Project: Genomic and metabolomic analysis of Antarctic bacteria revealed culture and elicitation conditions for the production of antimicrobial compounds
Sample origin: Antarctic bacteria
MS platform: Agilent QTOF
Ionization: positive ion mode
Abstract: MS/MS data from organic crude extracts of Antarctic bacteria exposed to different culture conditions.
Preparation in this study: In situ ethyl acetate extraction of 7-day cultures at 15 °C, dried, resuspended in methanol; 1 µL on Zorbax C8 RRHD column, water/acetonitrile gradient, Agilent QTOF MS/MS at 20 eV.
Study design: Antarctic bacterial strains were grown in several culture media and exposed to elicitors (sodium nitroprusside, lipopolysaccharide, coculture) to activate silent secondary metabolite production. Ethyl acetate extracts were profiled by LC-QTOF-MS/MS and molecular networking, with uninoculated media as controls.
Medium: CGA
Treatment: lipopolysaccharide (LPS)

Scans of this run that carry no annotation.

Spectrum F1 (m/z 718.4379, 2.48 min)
86.1166   27.20
108.0969   28.66
128.0519   99.41
211.1019   42.94
227.1370   48.02
241.0871   30.88
253.1196   26.00
298.1982   33.57
332.2935   38.77
371.3135   32.47
373.3221   26.61
401.3115   33.08
419.3278   100.00
421.3209   37.23
443.3781   25.71
460.3574   62.84
476.3541   38.87
506.3687   69.14

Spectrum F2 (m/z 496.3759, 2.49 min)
55.0274   40.80
55.0636   48.27
56.0585   9.47
57.0786   10.67
67.0666   3.66
69.0813   46.83
70.0788   7.64
71.0974   6.26
72.0914   4.18
81.0812   4.23
83.1000   6.60
86.1116   100.00
93.0862   3.77
95.1041   5.65
97.0780   4.30
97.1184   4.45
107.1050   3.71
112.1304   7.59

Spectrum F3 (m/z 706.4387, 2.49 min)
70.0430   27.83
86.1092   37.57
124.0560   31.52
128.0562   100.00
151.0735   34.91
182.0762   38.89
197.0839   43.29
211.1103   46.66
233.0862   28.49
241.1143   52.88
241.1642   32.86
322.2298   27.76
347.2841   33.86
393.3041   35.08
434.3364   62.01
435.3336   29.42
480.3431   41.85
508.3797   34.28

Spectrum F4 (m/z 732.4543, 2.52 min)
69.0694   19.79
128.0304   76.27
154.0798   16.63
211.0686   32.37
241.0397   25.73
241.1165   58.40
324.1519   17.87
354.1871   14.97
373.2356   31.40
401.2374   34.55
402.2321   15.62
419.2512   100.00
420.2552   30.96
460.2796   33.91
462.2738   15.76
488.2705   32.35
506.2787   69.97
507.2783   37.67

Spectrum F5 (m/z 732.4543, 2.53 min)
128.0314   37.01
211.0688   29.76
215.0627   28.71
241.0394   20.92
241.1168   47.14
324.1506   21.66
332.2176   17.93
373.2427   26.76
401.2366   30.35
419.2503   100.00
420.2547   13.20
460.2762   26.25
461.2799   13.68
476.2743   15.77
488.2690   22.52
489.2818   14.26
506.2864   70.17
507.2876   28.10

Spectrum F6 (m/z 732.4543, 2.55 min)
86.0913   36.33
110.0162   33.50
127.9163   30.42
128.0317   58.50
147.0530   26.81
151.0450   46.02
211.0677   49.07
222.1044   36.94
240.1255   34.81
241.1198   32.59
354.1194   36.52
373.2369   50.63
419.2532   60.06
460.2673   26.05
461.2791   33.40
476.2678   49.05
488.2686   100.00
506.2872   86.18

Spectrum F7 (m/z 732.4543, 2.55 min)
86.0966   42.24
128.0312   38.84
190.1586   37.28
193.0536   50.63
211.0983   39.43
241.0443   36.55
241.1111   40.94
296.1253   55.37
373.2458   100.00
401.2355   44.46
419.2471   74.90
420.2581   36.79
444.2679   30.76
460.2855   35.67
506.2768   80.57
507.2776   37.48
516.3465   36.82
537.3174   29.54

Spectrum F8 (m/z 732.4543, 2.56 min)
95.0516   36.60
128.0296   64.36
174.1235   69.34
197.0479   38.18
214.1553   44.82
223.1048   36.89
240.1250   35.23
241.0453   48.22
241.1246   54.30
324.1469   39.38
389.2353   57.67
402.2324   33.81
419.2585   87.45
433.2479   38.89
444.2772   41.70
460.2811   38.60
488.2721   64.06
506.2756   100.00

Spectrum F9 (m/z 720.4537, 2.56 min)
86.0983   20.37
128.0319   49.68
181.0959   25.76
211.0334   17.65
211.0658   19.06
227.1020   73.00
241.0400   22.97
242.0459   22.07
310.0942   18.32
310.1380   27.73
340.1817   18.20
375.2557   17.04
403.2520   29.52
421.2614   100.00
422.2777   18.81
427.2913   17.41
508.2939   60.11
509.3003   24.29

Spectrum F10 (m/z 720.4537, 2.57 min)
57.0700   35.64
122.0377   21.33
124.0344   27.08
211.0642   68.70
212.0688   23.21
227.0970   54.54
241.0788   39.40
310.0948   24.85
334.2403   19.68
340.1773   29.76
375.2640   26.17
403.2569   68.65
421.2631   100.00
462.2877   29.49
478.2824   46.14
492.2864   27.10
508.2965   94.29
509.3012   65.72

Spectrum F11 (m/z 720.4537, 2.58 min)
72.0854   42.92
128.0347   62.06
169.0526   43.75
193.0637   47.14
198.1263   37.35
211.0662   49.05
227.0994   40.97
295.1071   37.57
340.1840   59.72
375.2614   52.34
376.2630   37.87
403.2562   55.42
404.2462   55.42
404.2625   39.26
421.2642   76.17
433.2938   41.99
508.2985   100.00
509.2968   42.72

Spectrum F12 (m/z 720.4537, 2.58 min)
57.0673   28.81
128.0355   22.44
211.0676   30.00
227.0949   40.38
241.0387   22.84
241.1089   24.56
242.0421   20.97
310.1346   37.18
317.1915   22.24
345.2641   22.27
382.2400   26.93
421.2640   100.00
422.2657   22.11
489.3220   21.24
508.3078   34.16
510.2993   22.77
537.2903   20.73
546.3449   30.96

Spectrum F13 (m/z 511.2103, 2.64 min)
55.0482   50.24
56.0523   49.10
57.0624   100.00
68.0430   37.70
70.0542   55.08
81.0549   88.28
91.0425   23.40
129.0538   34.40
158.0849   52.49
160.0957   29.15
168.0626   19.67
174.1135   15.08
273.1223   5.43

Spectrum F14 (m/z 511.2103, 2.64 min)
52.9397   12.41
55.0513   39.58
57.0730   29.25
60.0442   51.56
88.0737   100.00
105.0689   18.09
106.0795   26.10
135.9836   2.07
146.0978   18.47
174.1254   35.21

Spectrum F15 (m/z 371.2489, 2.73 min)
156.0783   2.23
157.0884   18.01
158.0939   6.55
182.0964   6.23
184.1112   16.28
198.1276   3.68
325.1674   8.68
326.1754   2.41
339.1873   100.00
340.1897   30.32
341.1939   5.14

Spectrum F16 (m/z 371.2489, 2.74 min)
156.0821   3.48
157.0883   14.51
158.0955   7.56
167.0757   3.38
181.0855   2.15
182.0945   6.06
183.0998   4.01
184.1114   16.17
324.1673   2.65
325.1695   5.03
326.1676   3.07
339.1859   100.00
340.1875   26.25
341.1924   5.72

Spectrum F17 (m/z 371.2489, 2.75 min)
143.0704   2.31
156.0794   7.01
157.0872   18.65
158.0919   5.85
159.0983   6.15
181.0890   3.01
182.0943   13.37
184.1111   10.93
186.1113   2.44
198.1272   3.33
324.1605   5.26
325.1729   4.29
326.1743   2.18
337.1629   2.96
339.1848   100.00
340.1900   45.31
341.1949   4.53
357.2265   2.28

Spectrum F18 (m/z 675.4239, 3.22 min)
69.0302   46.14
81.0692   22.69
93.0645   34.52
97.0676   24.38
103.1315   17.40
115.0522   10.19
121.0644   48.44
144.0559   38.67
161.1004   45.29
174.1255   100.00
391.1573   3.21
445.1103   11.92

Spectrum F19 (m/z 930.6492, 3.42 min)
322.1360   16.16
357.2117   10.79
375.2219   29.54
391.1875   9.92
418.2277   12.14
444.2423   23.24
462.2531   100.00
463.2606   17.91
531.3044   11.10
533.3067   16.53
561.3207   58.30
562.3260   14.55
674.4016   11.11
718.4927   28.03
719.4916   10.95
817.5582   12.89
817.5953   15.34
930.6401   11.99

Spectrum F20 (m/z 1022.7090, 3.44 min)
93.0671   9.17
109.1001   7.47
353.2306   100.00
354.2302   25.95
451.2612   8.91
563.3468   24.87
564.3579   11.48
647.4785   32.47
648.4966   8.20
719.4973   8.00
721.5081   5.63
819.5887   44.63
820.5978   25.05
821.5941   11.01
833.6048   13.60
834.6049   6.67
847.6154   6.43
875.6144   7.89
